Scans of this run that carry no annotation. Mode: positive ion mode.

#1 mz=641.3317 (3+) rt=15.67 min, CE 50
{"productMz": [1154.4482,641.3232,228.4080,178.2062], "ab": [26,31,100,27]}

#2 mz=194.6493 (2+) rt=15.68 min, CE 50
{"productMz": [228.4174,129.1022,86.0963,84.0807,69.0698,67.0543,56.0493], "ab": [4,6,17,100,8,3,4]}

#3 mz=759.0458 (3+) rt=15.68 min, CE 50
{"productMz": [411.5800,316.3135,228.4170,203.2220,183.4184], "ab": [12,12,100,13,13]}

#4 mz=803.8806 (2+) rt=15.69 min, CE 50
{"productMz": [880.9334,723.3669,228.4177,194.7481], "ab": [8,8,100,8]}

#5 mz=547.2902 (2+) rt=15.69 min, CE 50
{"productMz": [729.4312,647.5402,609.3090,482.7553,228.4356,228.4032,136.7265,129.1019], "ab": [18,17,49,21,69,100,17,31]}

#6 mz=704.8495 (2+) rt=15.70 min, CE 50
{"productMz": [1205.5706,704.8516,281.4454,228.4110,194.9364,187.1080,173.5766,171.0780,159.9167,156.9453], "ab": [27,100,18,44,21,21,18,20,22,20]}

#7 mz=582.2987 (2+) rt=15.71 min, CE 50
{"productMz": [950.4699,683.3489,651.3209,582.2996,228.4078,197.1031,175.1191,171.0765,143.0814,127.0868], "ab": [34,16,18,100,16,44,16,31,21,19]}

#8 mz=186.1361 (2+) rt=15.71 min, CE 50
{"productMz": [228.4301,129.1020,86.0963,85.0838,84.0807,69.0698,56.0494], "ab": [3,5,13,3,100,7,4]}

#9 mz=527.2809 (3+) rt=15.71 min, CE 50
{"productMz": [640.8440,561.6586,440.9815,300.3144,228.4122], "ab": [20,14,13,13,100]}

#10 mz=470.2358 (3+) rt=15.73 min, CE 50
{"productMz": [611.8113,508.3855,228.4087], "ab": [64,37,100]}

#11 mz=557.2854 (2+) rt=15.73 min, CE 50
{"productMz": [875.3735,228.4353,228.4042,129.1020], "ab": [24,53,100,27]}

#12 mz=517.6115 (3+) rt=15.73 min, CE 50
{"productMz": [433.9059,228.4273,228.3957,153.3414], "ab": [13,100,29,14]}

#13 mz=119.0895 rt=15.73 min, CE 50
{"productMz": [113.1247,103.0546,91.0542,73.0842], "ab": [35,30,29,100]}

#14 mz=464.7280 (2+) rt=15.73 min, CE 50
{"productMz": [340.9235,233.4307,228.4672,228.4139,197.6414,186.7544,153.8811,127.0869,107.7472], "ab": [20,20,25,100,22,19,17,22,18]}

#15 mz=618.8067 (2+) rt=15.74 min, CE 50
{"productMz": [904.3024,618.8090,438.4644,228.4077,197.1030], "ab": [22,80,22,100,27]}

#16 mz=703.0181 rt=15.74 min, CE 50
{"productMz": [656.0026,330.3286,165.0285,145.0109,86.0599], "ab": [65,45,42,41,100]}

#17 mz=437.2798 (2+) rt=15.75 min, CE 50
{"productMz": [452.6537,354.6657,228.4254,203.0930,129.9061,129.1030,117.7171], "ab": [15,18,100,15,13,21,16]}

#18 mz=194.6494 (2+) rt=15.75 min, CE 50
{"productMz": [129.1022,86.0963,84.0807,69.0698,67.0543,56.0494], "ab": [7,17,100,7,2,3]}

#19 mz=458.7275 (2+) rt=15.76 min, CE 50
{"productMz": [742.4225,531.2958,365.6966,330.1328,228.4427,228.4173,216.7304,159.0770,129.1030,102.0542], "ab": [7,6,7,6,8,100,6,7,19,8]}

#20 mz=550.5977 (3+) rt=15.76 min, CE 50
{"productMz": [902.1800,709.4409,228.4175,163.9148], "ab": [7,7,100,6]}

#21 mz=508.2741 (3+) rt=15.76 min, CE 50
{"productMz": [1135.8463,449.8723,437.8527,245.4842,243.6976,228.4280,228.3756,217.4841,167.3093], "ab": [24,27,27,24,26,100,30,25,22]}

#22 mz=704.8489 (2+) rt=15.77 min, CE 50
{"productMz": [704.8455,488.2807,411.1271,398.4870,228.4119,157.2337,155.1211], "ab": [91,32,34,38,100,31,31]}

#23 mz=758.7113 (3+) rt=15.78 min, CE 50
{"productMz": [1623.6002,1361.2715,988.4793,803.6933,640.3276,561.6840,242.2896,228.4348,228.4031], "ab": [33,27,29,27,28,30,25,59,100]}

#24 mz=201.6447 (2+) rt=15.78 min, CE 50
{"productMz": [317.1276,228.4171,228.1822,211.1563,142.4456,93.7461,85.0840,84.0807,72.0808,70.0651], "ab": [8,82,9,8,8,8,11,100,26,58]}

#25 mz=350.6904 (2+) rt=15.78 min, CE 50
{"productMz": [389.4770,260.5284,228.4078,202.2058,148.4657,148.1328,105.6037,84.0808,81.7006,74.0809], "ab": [21,18,100,20,19,18,20,34,20,18]}

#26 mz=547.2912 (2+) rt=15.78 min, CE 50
{"productMz": [895.8781,228.4145,228.3549], "ab": [19,100,19]}

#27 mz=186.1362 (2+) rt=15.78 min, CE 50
{"productMz": [228.4176,129.1024,86.0964,85.0840,84.0807,69.0698,56.0494], "ab": [10,5,14,2,100,8,3]}

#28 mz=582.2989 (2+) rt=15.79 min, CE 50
{"productMz": [950.4617,683.3518,582.2992,390.7071,228.4175,214.1296,197.1047,171.0770,143.0815,127.0865], "ab": [26,17,100,13,64,14,28,18,20,16]}

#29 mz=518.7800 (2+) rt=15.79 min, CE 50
{"productMz": [697.8215,552.2900,524.2988,465.8984,313.3361,240.6948,228.4176,227.0836,129.1026,109.6327], "ab": [9,14,10,8,8,9,100,9,12,9]}

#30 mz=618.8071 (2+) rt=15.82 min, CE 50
{"productMz": [705.4280,304.6252,228.4170,181.6310], "ab": [9,10,100,9]}

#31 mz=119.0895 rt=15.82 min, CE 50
{"productMz": [88.1543,73.0841,72.0807,50.6224], "ab": [34,100,42,33]}

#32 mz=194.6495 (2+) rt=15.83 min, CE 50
{"productMz": [228.4170,154.6206,129.1022,86.0961,84.0807,70.9726,70.0651,69.0699,56.0497], "ab": [10,2,10,18,100,2,3,8,4]}

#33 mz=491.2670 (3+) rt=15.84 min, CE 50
{"productMz": [895.9123,331.4647,228.4181,165.6046], "ab": [17,16,100,14]}

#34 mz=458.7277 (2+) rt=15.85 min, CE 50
{"productMz": [756.4591,271.9667,231.8182,228.4404,228.4095,191.1814,180.6709,171.0763,129.1023,102.0549], "ab": [10,9,10,15,100,10,9,11,20,15]}

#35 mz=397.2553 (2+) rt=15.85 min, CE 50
{"productMz": [393.0674,280.6610,228.4346,228.4053,156.0767,129.1029,110.0711,94.7418,86.0966,84.0807], "ab": [11,13,20,21,100,32,99,11,11,78]}

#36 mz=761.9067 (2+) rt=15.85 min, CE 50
{"productMz": [761.9088,228.4168,191.1028,152.6082], "ab": [35,100,15,12]}

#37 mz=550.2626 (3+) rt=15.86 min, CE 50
{"productMz": [1169.9780,1055.9935,386.1133,228.4392,228.4090,196.2000,190.8823], "ab": [10,10,9,20,100,9,8]}

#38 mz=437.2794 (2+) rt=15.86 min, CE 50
{"productMz": [864.4169,782.7183,513.4617,388.3297,228.4811,228.4169,215.1336,141.7654,129.1019], "ab": [27,24,23,22,21,100,22,28,32]}

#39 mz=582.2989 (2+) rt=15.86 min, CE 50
{"productMz": [950.4748,856.4745,664.2052,582.2949,228.4264,228.3952,197.1038,171.0759,143.0814,124.1995], "ab": [19,11,11,50,100,17,16,19,12,11]}

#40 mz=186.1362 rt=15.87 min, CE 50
{"productMz": [129.1021,86.0964,84.0807,56.0494], "ab": [6,8,100,7]}

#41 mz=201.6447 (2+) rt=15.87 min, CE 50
{"productMz": [388.7365,228.4178,216.3442,84.0808,82.6721,79.0013,72.0808,70.0651,58.0653,52.4748], "ab": [18,100,16,66,15,16,29,30,21,19]}

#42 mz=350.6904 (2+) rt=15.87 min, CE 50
{"productMz": [457.2123,426.2118,383.3964,374.0397,329.1580,228.4159,206.2504,120.7555,85.2904,84.0809], "ab": [32,28,25,26,36,100,26,26,24,49]}

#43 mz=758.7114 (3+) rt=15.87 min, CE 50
{"productMz": [1419.2015,228.4113,189.3302], "ab": [16,100,13]}

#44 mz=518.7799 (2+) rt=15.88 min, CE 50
{"productMz": [925.1893,552.2935,369.7489,234.1085,228.4400,228.4094,156.1697,129.1023], "ab": [23,58,26,20,37,100,20,64]}

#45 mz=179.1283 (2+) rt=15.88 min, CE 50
{"productMz": [246.1825,228.4180,147.1126,130.0860,129.1025,84.0807,72.0807,56.0495,55.0541], "ab": [2,8,10,14,5,100,15,5,3]}

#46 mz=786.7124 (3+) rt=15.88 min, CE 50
{"productMz": [599.2892,501.5083,257.8788,228.4379,228.4056,203.7936], "ab": [9,9,8,37,100,9]}

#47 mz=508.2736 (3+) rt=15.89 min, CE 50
{"productMz": [1478.7476,228.4244,178.0754], "ab": [21,100,18]}

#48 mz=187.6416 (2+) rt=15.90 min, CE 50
{"productMz": [228.4050,147.1120,130.0861,129.1022,85.0839,84.0806,72.0806,67.0543,56.0495,55.0541], "ab": [7,11,13,9,9,100,17,4,5,3]}

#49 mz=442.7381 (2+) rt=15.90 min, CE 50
{"productMz": [604.1068,442.7375,228.4336,228.4010,142.5156,129.1022], "ab": [15,20,99,100,16,36]}

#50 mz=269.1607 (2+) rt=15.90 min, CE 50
{"productMz": [309.9429,228.4111,157.5592,124.7152,93.5048,74.0963,70.0650], "ab": [5,100,6,6,5,5,78]}

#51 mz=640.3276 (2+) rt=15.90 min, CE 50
{"productMz": [1202.0536,1061.4607,767.9744,640.3270,325.6801,228.4114,192.7465,178.5962], "ab": [20,23,23,38,22,100,18,21]}

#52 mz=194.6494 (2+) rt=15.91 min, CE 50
{"productMz": [349.1269,273.4623,228.4174,143.9038,112.8675,98.0603,86.0965,84.0807,51.0475], "ab": [9,9,100,8,9,8,15,64,9]}

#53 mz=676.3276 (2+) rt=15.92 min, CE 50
{"productMz": [1290.4896,1085.5564,228.4306,191.6764], "ab": [41,34,100,33]}

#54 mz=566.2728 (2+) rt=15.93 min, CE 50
{"productMz": [946.4218,231.8642,228.4115,204.2613,201.8428,129.1029,124.8350], "ab": [22,17,100,18,18,49,17]}

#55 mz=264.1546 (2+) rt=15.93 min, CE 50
{"productMz": [249.1334,228.4100,130.0501,110.0714,102.0550,86.0962,84.0807,84.0443,71.0683,70.0652], "ab": [20,19,17,38,18,63,100,38,15,40]}

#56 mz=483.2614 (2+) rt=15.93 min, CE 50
{"productMz": [481.2530,387.6676,232.6220,228.4274,228.3957,157.1693,120.9002,113.6790], "ab": [64,19,22,100,39,21,19,19]}

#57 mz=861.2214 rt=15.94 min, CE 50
{"productMz": [721.0184,463.3866,277.2525,91.0379], "ab": [100,83,78,93]}

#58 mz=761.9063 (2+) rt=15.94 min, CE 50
{"productMz": [1288.6763,391.3603,321.1148,228.4072], "ab": [47,31,37,100]}

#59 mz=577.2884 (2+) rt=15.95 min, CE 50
{"productMz": [883.9179,787.5229,577.2899,391.0059,294.2361,228.4339,228.4041], "ab": [41,44,68,34,36,77,100]}

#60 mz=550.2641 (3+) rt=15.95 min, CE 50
{"productMz": [733.2631,439.7635,433.4375,228.4172], "ab": [14,15,14,100]}

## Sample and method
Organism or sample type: Escherichia coli
MS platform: Thermo Orbitrap Exploris 240
Time: 2 h
Strain: clinical isolate
Material: culture supernatant
Dose: 4x MIC
Title: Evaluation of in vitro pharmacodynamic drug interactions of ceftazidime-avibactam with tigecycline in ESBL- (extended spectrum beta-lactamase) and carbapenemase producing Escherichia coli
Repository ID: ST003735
